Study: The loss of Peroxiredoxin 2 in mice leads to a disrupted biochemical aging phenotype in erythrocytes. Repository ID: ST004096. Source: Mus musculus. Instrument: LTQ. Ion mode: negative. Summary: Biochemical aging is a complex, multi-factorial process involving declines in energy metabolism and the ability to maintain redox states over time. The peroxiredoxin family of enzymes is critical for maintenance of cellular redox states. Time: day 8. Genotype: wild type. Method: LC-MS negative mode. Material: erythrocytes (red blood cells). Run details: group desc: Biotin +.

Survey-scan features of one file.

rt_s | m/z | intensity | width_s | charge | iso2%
242 | 417.6 | 2.5e3 | 5 | - | -
242 | 260.0 | 1.2e3 | 5 | - | -
242 | 483.1 | 1.1e3 | 2 | - | -
242 | 373.6 | 1.3e3 | 7 | - | -
242 | 508.5 | 1.0e3 | 2 | - | -
243 | 313.2 | 1.0e4 | 2 | - | -
243 | 272.9 | 2.8e3 | 3 | - | -
243 | 440.0 | 2.7e3 | 5 | - | -
243 | 374.8 | 1.4e3 | 4 | - | -
243 | 308.5 | 1.3e3 | 3 | - | -
243 | 493.9 | 1.2e3 | 5 | - | -
243 | 412.9 | 9.6e2 | 3 | - | -
243 | 215.2 | 3.6e3 | 3 | - | -
243 | 382.5 | 2.1e3 | 3 | - | -
243 | 370.7 | 2.0e3 | 6 | - | -
243 | 274.8 | 1.7e3 | 3 | - | -
243 | 343.1 | 1.6e3 | 5 | - | -
243 | 110.3 | 1.4e3 | 3 | - | -
243 | 564.1 | 1.4e3 | 3 | - | -
243 | 562.3 | 1.3e3 | 2 | - | -
243 | 247.4 | 1.3e3 | 3 | - | -
243 | 459.7 | 1.3e3 | 4 | - | -
243 | 718.3 | 1.3e3 | 2 | - | -
243 | 519.5 | 1.2e3 | 4 | - | -
243 | 391.1 | 1.2e3 | 1 | - | -
243 | 325.4 | 1.2e3 | 4 | - | -
243 | 506.8 | 1.1e3 | 5 | - | -
243 | 435.5 | 1.1e3 | 15 | - | -
243 | 386.7 | 1.1e3 | 5 | - | -
243 | 296.2 | 1.1e3 | 5 | - | -
243 | 516.7 | 1.1e3 | 6 | - | -
243 | 631.4 | 1.0e3 | 2 | - | -
243 | 622.1 | 9.9e2 | 3 | - | -
243 | 551.7 | 9.8e2 | 8 | - | -
243 | 297.3 | 5.5e3 | 2 | - | -
243 | 312.5 | 4.3e3 | 14 | - | -
243 | 120.4 | 4.1e3 | 10 | - | -
243 | 162.2 | 3.9e3 | 3 | - | -
243 | 364.2 | 3.4e3 | 21 | - | -
243 | 271.0 | 3.1e3 | 2 | - | -
243 | 217.1 | 2.5e3 | 7 | - | -
243 | 174.2 | 2.4e3 | 4 | - | -
243 | 524.2 | 2.2e3 | 7 | - | -
243 | 413.7 | 2.1e3 | 5 | - | -
243 | 339.4 | 2.1e3 | 2 | - | -
243 | 436.8 | 1.9e3 | 6 | - | -
243 | 388.0 | 1.7e3 | 3 | - | -
243 | 634.4 | 1.7e3 | 3 | - | -
243 | 674.4 | 1.6e3 | 4 | - | -
243 | 478.1 | 1.6e3 | 4 | - | -
243 | 351.4 | 1.4e3 | 3 | - | -
243 | 449.9 | 1.3e3 | 3 | - | -
243 | 407.7 | 1.3e3 | 8 | - | -
243 | 566.2 | 1.1e3 | 2 | - | -
243 | 395.6 | 1.1e3 | 3 | - | -
243 | 416.3 | 1.0e3 | 3 | - | -
244 | 440.5 | 7.6e3 | 3 | 1 | -
244 | 218.0 | 4.7e3 | 3 | - | -
244 | 329.9 | 3.2e3 | 2 | - | -
244 | 178.2 | 3.0e3 | 12 | - | -
244 | 209.1 | 3.0e3 | 4 | - | -
244 | 502.0 | 2.6e3 | 3 | 1 | -
244 | 210.1 | 2.5e3 | 4 | - | -
244 | 278.3 | 2.2e3 | 11 | - | -
244 | 480.9 | 2.2e3 | 3 | - | -
244 | 220.6 | 2.1e3 | 2 | - | -
244 | 463.0 | 2.0e3 | 4 | - | -
244 | 439.2 | 2.0e3 | 1 | - | -
244 | 451.8 | 1.9e3 | 3 | - | -
244 | 544.1 | 1.8e3 | 3 | 1 | -
244 | 589.3 | 1.7e3 | 2 | - | -
244 | 350.6 | 1.6e3 | 13 | - | -
244 | 513.5 | 1.6e3 | 3 | - | -
244 | 520.5 | 1.5e3 | 3 | - | -
244 | 291.5 | 1.4e3 | 3 | - | -
244 | 540.7 | 1.4e3 | 2 | - | -
244 | 446.3 | 1.3e3 | 3 | - | -
244 | 559.3 | 1.3e3 | 3 | - | -
244 | 481.7 | 1.2e3 | 2 | - | -
244 | 414.1 | 1.2e3 | 5 | - | -
244 | 525.9 | 1.2e3 | 3 | - | -
244 | 399.2 | 1.1e3 | 2 | - | -
244 | 362.5 | 1.1e3 | 4 | - | -
244 | 369.3 | 1.1e3 | 6 | - | -
244 | 465.3 | 1.0e3 | 3 | - | -
244 | 496.7 | 1.0e3 | 16 | - | -
244 | 219.2 | 1.1e4 | 4 | - | -
244 | 587.7 | 1.0e4 | 2 | 1 | -
244 | 253.2 | 7.4e3 | 3 | - | -
244 | 203.2 | 6.6e3 | 3 | - | -
244 | 490.7 | 2.7e3 | 4 | - | -
244 | 815.2 | 2.6e3 | 1 | - | -
244 | 609.8 | 2.2e3 | 3 | - | -
244 | 623.9 | 2.1e3 | 3 | - | -
244 | 344.7 | 1.9e3 | 5 | - | -
244 | 530.1 | 1.8e3 | 3 | - | -
244 | 631.7 | 1.7e3 | 2 | - | -
244 | 430.8 | 1.6e3 | 2 | - | -
244 | 769.9 | 1.6e3 | 3 | - | -
244 | 463.8 | 1.5e3 | 3 | - | -
